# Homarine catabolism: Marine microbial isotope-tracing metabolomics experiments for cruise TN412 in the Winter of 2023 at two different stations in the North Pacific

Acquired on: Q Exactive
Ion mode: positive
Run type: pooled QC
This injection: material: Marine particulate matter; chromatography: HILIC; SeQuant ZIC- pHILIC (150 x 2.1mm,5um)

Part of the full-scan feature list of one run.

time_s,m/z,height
2,97.065,2.5e5
3,91.055,1.6e6
3,73.066,1.1e6
3,71.050,1.0e6
3,61.029,1.0e6
3,87.045,8.0e5
3,101.060,6.7e5
3,75.045,5.9e5
3,99.081,5.8e5
3,107.050,5.3e5
3,371.102,4.3e5
3,101.097,4.0e5
3,87.081,3.8e5
3,223.064,3.4e5
3,89.060,3.2e5
3,109.102,3.2e5
3,83.086,3.2e5
3,121.065,2.8e5
3,99.045,2.8e5
3,69.071,2.7e5
4,158.027,6.8e6
4,141.001,2.2e6
4,95.050,1.6e6
4,77.039,7.7e5
4,93.022,4.0e5
4,139.112,4.0e5
4,85.065,3.8e5
4,115.076,3.5e5
4,219.048,3.0e5
4,136.022,2.6e5
4,113.060,2.5e5
5,214.090,6.0e7
5,60.045,2.1e6
5,212.074,6.9e5
6,231.116,3.9e6
6,74.061,2.2e6
6,85.077,1.8e6
6,83.061,1.7e6
6,99.056,8.8e5
6,84.045,7.5e5
